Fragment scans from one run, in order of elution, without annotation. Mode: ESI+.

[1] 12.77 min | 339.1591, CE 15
320.309[9999];141.061[7055];265.020[6410];283.071[6181];179.036[6093];240.230[5771];322.217[5605];121.101[5073];207.086[5014];207.032[4838];190.075[4721];255.071[4668];184.138[4314];283.260[4314];211.063[4152];131.072[4023];320.317[3813];131.014[3789]

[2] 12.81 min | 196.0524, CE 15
196.052[9999];179.035[4018];135.993[3069];134.993[1904];136.990[1833];106.067[1592];140.027[1407];136.972[1307];135.064[987];153.005[966];143.073[840];154.987[774];142.024[760];116.984[720];155.005[635];180.036[620];120.091[607];126.010[547]

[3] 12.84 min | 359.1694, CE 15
180.035[9999];181.030[7748];196.032[4948];119.084[4599];179.034[4419];197.026[2132];269.013[2079];198.046[1850];195.029[1847];344.301[1831];120.001[1804];268.031[1566];137.011[1510];182.033[1506];257.061[1476];192.983[1435];286.038[1422];193.050[1368]

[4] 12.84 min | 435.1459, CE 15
194.960[9999];178.965[4062];196.975[2241];195.959[1948];212.971[1828];196.957[1049];179.965[824];254.995[397];180.962[371];197.974[366];198.972[327];213.971[319];214.987[243];230.982[240];281.052[233];315.051[179];214.968[152];255.997[151]

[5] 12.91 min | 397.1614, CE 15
179.034[9999];195.029[5976];118.998[3186];197.044[2900];137.009[2472];180.035[1897];255.064[1525];121.014[1494];381.292[1280];219.065[1147];213.039[983];196.030[939];119.086[892];181.031[783];237.074[723];237.080[706];397.162[638];153.004[576]

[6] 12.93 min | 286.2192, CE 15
252.947[9999];194.960[8661];179.034[5327];180.944[4699];195.030[3935];226.216[3820];178.968[3735];268.977[3000];224.918[2949];208.974[2590];254.924[2433];196.976[2212];209.046[2142];212.970[2049];180.961[1971];270.959[1821];269.978[1808];226.985[1771]

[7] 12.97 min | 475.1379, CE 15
475.138[9999];194.959[850];460.949[400];428.745[259];178.964[233];457.127[214];457.345[183];121.064[173];212.970[164];134.011[148];391.124[146];437.208[135];466.010[133];178.969[130];204.138[126];121.099[116];459.251[115];195.961[113]

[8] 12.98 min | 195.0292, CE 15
134.993[9999];153.004[3278];179.035[1611];135.993[1457];136.990[1227];136.972[1055];116.982[926];195.030[751];154.004[579];154.982[506];135.063[437];116.985[351];106.961[333];136.998[309];135.045[273];153.124[221];182.099[182];153.039[157]

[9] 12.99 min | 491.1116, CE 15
413.325[9999];294.994[9179];252.980[6279];207.032[6025];263.133[5971];476.318[5434];256.940[4223];332.971[3947];329.016[3740];198.150[3701];254.965[3366];254.959[3064];252.945[2837];484.783[2597];474.957[2389];348.256[2355];240.908[2320];210.013[2147]

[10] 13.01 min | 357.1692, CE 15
179.034[9999];195.029[5331];118.998[3410];197.045[2290];180.036[1907];137.009[1361];121.014[1359];255.066[1327];181.031[908];194.960[881];219.067[796];198.046[678];196.033[651];213.039[643];193.049[559];119.086[525];237.075[497];135.062[453]

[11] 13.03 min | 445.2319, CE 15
193.053[9999];208.975[3278];178.966[2093];267.069[1903];135.063[1675];309.114[1442];207.032[1428];193.016[1329];194.052[1119];209.048[985];210.993[954];269.083[939];159.061[563];270.087[510];191.002[501];251.035[479];197.045[444];194.959[415]

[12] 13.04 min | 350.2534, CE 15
115.094[9999];171.120[3608];115.058[3000];143.089[2013];116.095[1748];105.074[878];350.253[809];133.104[612];172.122[586];107.053[476];144.094[463];212.973[358];116.060[313];158.099[296];193.017[251];252.946[244];194.957[227];194.963[223]

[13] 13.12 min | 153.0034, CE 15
134.992[9999];134.998[1553];153.004[1374];137.020[1197];117.982[1131];118.999[995];116.984[953];151.051[909];136.989[798];121.074[710];142.080[710];125.053[665];126.046[665];108.114[576];110.015[573];136.974[466];135.994[443];106.964[333]

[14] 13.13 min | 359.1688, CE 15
180.036[9999];212.238[8734];181.030[7294];179.033[5659];196.030[4399];197.026[3305];118.999[3183];120.995[2827];119.086[2329];119.998[1726];257.063[1532];121.013[1471];180.962[1327];181.039[1304];214.039[1299];268.302[1280];195.027[1227];326.967[1191]

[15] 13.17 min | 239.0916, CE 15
178.965[9999];194.960[8817];179.965[3903];134.993[3747];180.961[3254];195.959[2456];192.980[2224];197.027[1669];196.958[1605];196.975[1605];212.969[1335];153.002[1171];164.948[892];195.030[843];180.944[832];197.974[535];166.927[485];135.992[480]

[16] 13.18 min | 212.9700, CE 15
195.028[9999];196.029[3720];194.958[3203];178.965[2798];134.994[2059];177.020[1479];151.056[1413];164.980[1200];196.975[1023];169.099[927];133.048[904];179.962[898];134.988[826];106.965[787];197.028[787];172.078[707];212.970[707];111.046[692]

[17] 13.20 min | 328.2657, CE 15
175.015[9999];192.981[3806];286.217[2529];240.266[2458];207.033[1324];254.927[837];194.963[762];227.047[712];256.904[644];208.029[634];194.958[612];268.980[573];287.217[553];275.066[547];193.979[519];209.029[493];271.960[490];272.933[490]

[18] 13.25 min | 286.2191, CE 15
252.947[9999];254.926[9379];270.958[6347];195.030[6298];179.036[5556];194.957[5009];270.278[4482];268.977[3847];286.220[3840];118.997[3791];178.964[3357];253.945[2771];121.015[2489];251.093[2452];151.024[2275];224.916[2264];180.941[2197];271.960[2185]

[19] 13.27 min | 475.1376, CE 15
475.138[9999];460.952[853];194.960[627];196.977[395];456.331[372];371.811[327];133.013[249];192.980[245];457.125[219];178.961[219];189.091[199];417.792[194];212.967[184];207.028[178];424.295[177];213.968[168];136.973[165];145.052[163]

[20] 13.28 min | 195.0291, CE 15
134.993[9999];153.004[5576];135.993[2514];136.990[2015];179.034[1639];116.983[1050];136.972[996];135.062[619];155.001[605];106.962[593];135.998[591];104.982[508];154.984[447];154.006[413];154.002[413];180.034[404];195.030[323];171.014[247]

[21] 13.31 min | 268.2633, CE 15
268.263[9999];194.960[1566];178.965[1528];179.034[657];208.976[563];195.029[491];195.958[366];179.965[312];196.976[299];209.044[293];212.969[278];196.957[273];118.998[264];226.985[239];134.993[231];192.980[188];196.970[177];180.943[152]

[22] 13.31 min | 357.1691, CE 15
179.034[9999];195.029[5497];118.998[3332];180.035[2115];197.044[1859];137.009[1692];255.065[1322];121.013[1321];196.030[1186];194.960[903];213.040[828];119.086[826];219.066[807];181.032[785];237.076[640];119.999[632];178.964[574];193.050[543]

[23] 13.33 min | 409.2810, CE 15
179.034[9999];322.219[9896];393.330[4938];394.256[3466];409.285[3444];251.091[3147];209.047[2095];135.029[1786];133.013[1479];394.313[1416];195.026[1407];392.298[1407];255.062[1352];105.020[1335];323.224[1236];118.998[1208];197.041[1083];129.070[1082]

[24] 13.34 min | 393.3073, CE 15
179.034[9999];195.029[6152];197.044[3283];118.998[3276];237.077[2783];180.036[2612];221.081[1783];121.013[1769];119.085[1644];137.009[1589];196.029[1463];239.092[1313];255.065[1268];181.031[1146];339.159[1095];197.026[972];198.046[920];213.039[828]

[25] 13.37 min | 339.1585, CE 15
179.034[9999];296.293[5541];255.066[3740];193.050[3274];115.105[2240];195.064[2228];256.066[2103];180.034[1913];296.300[1893];186.226[1767];135.062[1743];255.060[1505];196.067[1467];219.065[1401];207.033[1376];200.203[1344];309.083[1294];178.998[1282]

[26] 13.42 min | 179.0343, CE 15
134.993[9999];137.009[8573];118.997[7226];153.004[4157];137.041[1148];136.992[1120];135.994[1073];119.032[956];138.010[911];120.000[821];120.978[727];147.069[695];166.078[695];121.013[679];165.071[679];136.958[605];139.006[575];137.045[571]

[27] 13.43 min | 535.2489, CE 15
255.032[9999];179.001[8612];253.016[6576];256.033[2475];297.078[2032];194.995[1950];254.016[1905];180.001[1542];257.030[1471];192.981[1218];271.027[979];180.999[923];273.042[724];298.081[613];195.997[400];239.001[358];210.991[337];295.065[247]

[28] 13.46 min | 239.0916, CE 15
192.980[9999];178.965[7348];194.958[5424];197.027[5141];134.993[4721];195.029[3335];179.035[3174];118.997[2754];179.965[2707];210.990[2130];180.961[1798];194.977[1565];166.980[1523];180.945[1504];195.960[1328];196.974[1256];153.002[1226];196.956[1194]

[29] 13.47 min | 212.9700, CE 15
195.029[9999];177.017[2883];196.029[1914];196.035[1710];153.005[1084];197.022[892];133.047[884];151.058[690];178.018[683];197.010[564];123.026[542];194.958[542];164.983[527];131.032[512];155.086[497];143.075[482];180.035[468];181.030[438]

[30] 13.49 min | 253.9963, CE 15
194.959[9999];194.977[6215];193.980[5327];195.030[4848];134.994[1891];195.959[1770];192.979[1734];212.970[1710];118.998[1356];196.957[1183];153.004[1141];164.948[1128];166.928[1092];196.032[1014];195.980[1009];137.008[784];212.987[739];180.943[561]

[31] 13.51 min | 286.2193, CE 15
252.946[9999];270.956[4719];195.029[4392];268.978[4372];118.998[3923];251.091[3523];224.916[3308];179.034[3305];254.926[3264];226.895[2512];286.215[2474];242.230[2114];286.223[2095];151.026[1570];121.013[1557];254.942[1543];269.976[1449];180.944[1442]

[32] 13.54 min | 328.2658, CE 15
286.219[9999];240.269[4431];192.981[3911];207.033[3462];287.221[2939];242.230[2597];208.034[2420];268.266[1369];209.031[1272];254.929[1042];193.982[1009];192.003[914];272.936[914];270.957[908];210.992[901];191.002[889];252.945[779];268.260[775]

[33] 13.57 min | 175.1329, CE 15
118.998[9999];137.009[4545];135.063[3576];137.043[2146];134.993[1802];133.013[1016];134.989[871];135.991[846];138.009[705];153.004[677];120.000[573];107.032[508];172.016[508];121.044[501];137.038[483];130.077[438];117.072[430];119.996[429]

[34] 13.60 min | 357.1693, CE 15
179.034[9999];195.030[5278];118.998[3169];197.044[1893];137.009[1793];180.036[1593];121.014[1398];255.066[1192];196.031[987];268.300[948];181.032[938];213.040[805];219.065[803];119.086[746];237.076[678];193.050[559];135.063[447];119.999[412]

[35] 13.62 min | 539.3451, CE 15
180.999[9999];258.030[8471];257.031[7621];192.981[6962];181.999[5829];256.016[4792];255.014[4494];300.079[3503];196.992[3291];194.996[2553];256.028[2539];522.377[2522];506.864[2451];273.022[2228];178.964[2125];520.917[2062];489.352[1935];257.021[1844]

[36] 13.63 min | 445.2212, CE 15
193.053[9999];209.049[2457];309.115[2385];207.032[2037];135.063[1990];194.054[1975];267.069[1650];193.016[1262];269.084[1219];209.011[756];310.118[716];195.051[714];133.014[558];151.025[553];225.043[533];311.132[522];161.079[516];208.034[430]

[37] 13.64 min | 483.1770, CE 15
483.176[9999];467.349[3318];133.087[3125];464.912[2534];207.032[2408];393.329[2392];466.374[2312];469.332[2228];465.365[1843];202.088[1780];193.016[1765];464.292[1759];151.024[1695];394.261[1409];464.303[1339];464.920[1333];411.118[1330];395.272[1273]

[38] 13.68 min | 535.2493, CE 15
255.032[9999];179.001[9457];253.017[6542];256.033[2661];254.018[1993];297.079[1874];180.001[1744];194.996[1742];257.030[1148];180.998[1067];192.981[1055];271.027[742];298.080[597];273.042[506];255.011[384];195.996[365];210.992[312];176.986[275]

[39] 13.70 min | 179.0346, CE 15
134.993[9999];118.998[8842];137.009[5312];153.004[4077];119.999[2134];137.042[1650];135.994[1344];139.021[1189];151.023[1025];136.972[936];133.014[906];120.996[821];120.977[807];121.978[756];102.968[720];165.070[669];138.009[637];153.022[633]

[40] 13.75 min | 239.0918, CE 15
192.980[9999];197.026[4545];178.965[4526];134.993[3576];194.961[2656];210.991[2308];195.029[2095];118.999[1926];179.034[1908];153.004[1715];191.001[1715];194.977[1618];197.037[1297];196.975[1089];207.032[1055];196.958[1040];137.009[936];215.036[925]

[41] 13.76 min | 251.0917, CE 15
192.980[9999];210.991[1983];193.980[1893];194.960[1288];194.978[1164];164.950[805];195.028[407];211.991[399];179.034[366];212.970[364];177.956[347];162.934[258];191.002[242];134.993[239];120.978[235];164.986[227];212.987[179];229.001[179]

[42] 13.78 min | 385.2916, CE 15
179.034[9999];195.029[4209];135.030[1869];251.092[1689];197.045[1465];219.065[1442];137.009[1351];134.993[1310];118.998[1228];255.066[1206];249.074[1084];213.040[1000];237.076[889];209.045[884];180.035[712];211.061[688];131.086[676];225.041[657]

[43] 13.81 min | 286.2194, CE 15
252.946[9999];254.926[9106];270.959[7670];286.219[7118];242.230[6733];180.945[4875];224.916[4738];253.948[3318];268.980[3305];253.016[3220];254.945[3130];194.957[2145];182.924[2121];250.968[2082];268.998[1911];268.973[1817];238.932[1723];192.979[1693]

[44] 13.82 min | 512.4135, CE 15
227.201[9999];495.386[5595];181.013[3464];133.086[2563];483.342[2439];496.392[1725];182.015[1706];228.204[1440];120.976[1159];138.989[927];327.198[809];475.340[782];381.293[714];122.991[704];104.984[650];476.351[637];181.115[487];257.246[479]

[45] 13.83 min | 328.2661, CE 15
286.219[9999];240.269[4594];192.981[3423];207.032[3310];242.230[2499];191.001[2202];287.222[2126];208.033[1554];252.946[1052];193.982[929];119.085[835];287.217[816];212.237[676];209.032[616];209.012[504];117.071[484];210.990[479];192.000[442]

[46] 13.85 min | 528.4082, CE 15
181.013[9999];493.350[4870];475.341[4770];375.273[4152];138.988[3369];223.061[3174];451.304[3115];494.351[2995];476.345[2971];122.993[2849];120.977[2534];182.016[2375];199.025[2151];104.983[1742];477.344[1559];511.358[1559];494.361[1301];330.996[1133]

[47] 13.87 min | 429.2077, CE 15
311.294[9999];192.981[2749];193.017[2433];312.297[2088];193.052[694];253.016[566];269.047[529];209.012[330];210.990[251];309.279[247];194.995[222];194.016[195];390.958[190];135.063[187];267.069[163];297.280[161];269.084[147];133.014[142]

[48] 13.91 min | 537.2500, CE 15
256.033[9999];257.030[9560];179.001[8900];180.999[8734];254.018[8022];255.032[7865];180.002[7831];255.015[6718];253.016[5956];194.997[2295];299.077[2197];195.996[2031];192.980[1952];196.994[1814];298.080[1562];297.079[1355];258.031[1224];181.999[1220]

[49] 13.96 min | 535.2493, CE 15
179.001[9999];255.032[9818];253.016[7035];256.033[2571];297.079[1938];254.018[1822];180.001[1715];194.996[1551];257.030[1337];192.981[1064];180.999[1007];298.081[604];271.027[578];273.043[480];195.996[301];295.063[288];399.306[267];210.991[257]

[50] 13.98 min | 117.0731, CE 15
109.468[9999]

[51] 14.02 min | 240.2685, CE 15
240.268[9999];192.980[5585];193.980[650];210.991[516];164.949[491];194.977[388];191.001[370];162.934[265];180.961[252];180.944[226];120.977[178];192.006[175];208.035[172];193.002[160];225.011[160];193.018[152];208.975[142];178.963[139]

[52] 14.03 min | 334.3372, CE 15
241.272[9999];334.337[4411];240.269[3597];242.275[1523];253.016[921];179.001[476];319.311[293];252.948[271];255.031[238];294.992[182];119.034[151];316.300[138];105.070[131];295.064[123];254.019[123];147.065[115];238.932[102]

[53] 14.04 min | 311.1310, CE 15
192.980[9999];254.926[3515];252.947[2563];270.958[2065];253.017[1863];193.980[1761];253.946[1262];226.895[1179];182.924[959];194.960[954];210.992[952];268.979[813];224.915[797];164.949[796];269.979[794];254.960[765];255.925[681];256.923[632]

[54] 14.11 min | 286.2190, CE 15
252.947[9999];270.958[5800];254.926[5000];268.978[4165];224.916[2832];253.946[2678];226.895[2412];180.943[2312];254.945[2101];286.219[2005];192.980[1898];253.014[1597];254.017[1426];269.979[1284];178.965[1217];253.020[1174];238.931[1122];269.974[1044]

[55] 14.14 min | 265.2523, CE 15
192.980[9999];193.980[1529];178.965[1484];252.947[1182];210.990[1112];194.979[1029];207.031[842];194.960[698];193.017[504];164.948[420];191.002[392];180.945[382];225.005[363];211.989[338];224.916[332];208.976[330];194.995[292];164.984[286]

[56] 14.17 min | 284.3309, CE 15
284.331[9999];284.401[257]

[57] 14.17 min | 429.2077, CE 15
311.294[9999];192.980[7040];193.016[6039];312.297[2431];253.016[1782];193.053[1649];269.046[1313];194.016[1046];210.991[921];309.278[829];209.009[633];135.063[558];194.996[518];254.246[505];194.053[429];138.989[409];191.002[388];267.067[372]

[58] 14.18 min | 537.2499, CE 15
179.001[9999];256.033[9193];257.030[8529];180.998[8036];254.017[7953];255.032[7753];180.001[7450];255.014[6479];253.016[5956];299.077[2002];298.079[1927];192.980[1711];194.996[1658];258.031[1568];196.992[1396];195.995[1389];297.079[1152];193.981[1016]

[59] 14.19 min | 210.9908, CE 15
192.979[9999];192.001[4914];195.014[4609];120.976[2802];209.030[2702];192.997[2427];208.030[1836];193.003[1562];179.971[1474];194.976[1315];178.966[1296];194.018[1254];178.972[1172];121.977[1142];179.005[1034];195.029[997];134.013[984];178.961[928]

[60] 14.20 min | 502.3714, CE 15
267.035[9999];327.035[2030];268.035[1946];265.019[1506];248.988[1437];464.298[1411];253.020[1398];343.065[751];251.005[741];207.032[496];283.029[489];133.012[474];462.927[456];460.950[365];266.020[303];192.980[295];193.017[293];179.001[287]

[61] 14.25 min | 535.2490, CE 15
255.032[9999];179.001[9706];253.016[7128];256.033[2475];297.079[1835];180.001[1618];254.017[1612];194.996[1609];257.030[1211];192.980[1086];180.998[975];271.027[729];273.042[616];298.080[568];210.990[314];195.996[296];239.001[247];299.077[242]

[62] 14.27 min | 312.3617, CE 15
312.362[9999];192.980[1455];193.981[266];210.991[234];254.925[218];194.978[146];270.958[122];253.019[95];256.922[69];164.948[63];252.945[59];182.925[58];226.894[54];238.931[53];254.018[53];271.957[52]

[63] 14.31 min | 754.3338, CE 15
549.224[9999];135.081[5961];550.227[4338];754.333[4177];295.132[2695];251.142[2668];345.184[2568];389.173[2248];643.265[2165];107.049[1479];644.268[938];551.229[799];346.187[745];136.084[730];296.135[638];390.176[581];252.146[511];505.238[422]

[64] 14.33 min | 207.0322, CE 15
191.001[9999];193.017[6865];207.032[4924];133.014[3728];118.998[2394];175.976[1605];192.001[1560];164.986[1534];194.019[1476];176.986[1348];192.980[1172];120.977[1163];149.045[979];137.010[942];151.024[887];135.030[853];162.971[655];189.021[654]

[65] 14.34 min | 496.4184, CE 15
181.010[9999];193.016[3315];192.980[2125];479.391[1882];467.342[1680];283.178[1556];462.937[1317];482.368[1310];409.324[1258];177.110[1205];480.388[1063];361.281[1034];444.279[977];481.370[976];480.907[948];481.358[898];465.277[897];151.024[892]

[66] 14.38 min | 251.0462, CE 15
192.980[9999];193.981[1783];210.991[1030];194.978[995];164.949[812];194.959[633];120.977[327];162.933[309];177.956[249];164.985[184];211.992[173];180.944[161];251.046[151];146.939[140];191.001[135];152.062[130];165.949[130];162.970[123]

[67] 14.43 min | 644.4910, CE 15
255.031[9999];252.983[9548];254.018[9203];629.534[8853];314.999[8746];400.984[7250];601.482[5700];625.509[5652];402.955[5283];179.002[5151];460.276[5050];255.963[4800];402.979[4800];508.241[4652];249.902[4649];526.193[4649];135.063[4365];395.245[4214]

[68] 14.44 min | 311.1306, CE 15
192.980[9999];253.017[2296];193.980[1841];210.990[1629];252.948[1239];270.957[1174];254.925[1041];253.947[904];164.948[708];268.978[704];254.015[563];268.995[507];194.975[488];269.977[475];177.959[426];194.962[420];252.966[388];194.980[371]

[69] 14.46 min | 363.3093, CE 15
159.927[9999];343.684[6201];267.037[5551];240.081[5151];192.981[4821];326.964[4777];151.028[4538];153.003[3215];133.013[3174];339.832[3086];109.101[3034];177.114[2973];134.013[2561];133.086[2397];216.890[2397];269.209[2373];295.067[2296];124.076[2270]

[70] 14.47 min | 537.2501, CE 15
179.001[9999];256.033[9008];257.030[8583];180.998[8056];254.017[7753];255.032[7289];180.002[7138];255.014[6093];253.016[5165];299.077[1900];298.080[1805];192.981[1478];194.996[1444];258.031[1382];195.996[1146];196.994[1143];297.079[1101];181.999[982]

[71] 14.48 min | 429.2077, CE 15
192.981[9999];193.017[5082];253.016[1400];311.294[1087];210.991[1081];269.048[1072];194.016[850];193.052[833];209.013[772];193.056[687];194.997[632];179.002[454];135.062[442];267.068[367];133.014[328];255.034[318];194.054[306];191.002[287]

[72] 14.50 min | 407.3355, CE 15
390.408[9999];327.079[8612];105.069[3410];119.085[2995];369.122[2881];134.993[2477];133.015[2278];129.070[2073];407.332[1920];153.006[1798];270.972[1618];392.423[1598];215.024[1578];299.278[1557];393.430[1498];153.069[1459];379.246[1459];134.058[1378]

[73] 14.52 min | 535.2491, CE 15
255.032[9999];179.001[9447];253.017[6811];256.033[2500];297.079[1952];180.001[1659];254.018[1654];194.996[1260];257.030[1157];180.998[923];192.980[861];298.080[592];271.027[436];273.042[391];299.077[264];295.063[249];239.001[213];195.996[204]

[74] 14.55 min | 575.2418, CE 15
575.241[9999];135.062[456];192.981[375];309.278[359];193.016[189];209.012[171];193.020[169];192.976[156];125.892[120];310.282[106];559.369[78];266.999[76];534.971[69];454.361[65];207.031[63];520.913[57];190.997[55];253.018[51]

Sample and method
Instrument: Waters SYNAPT G2-S
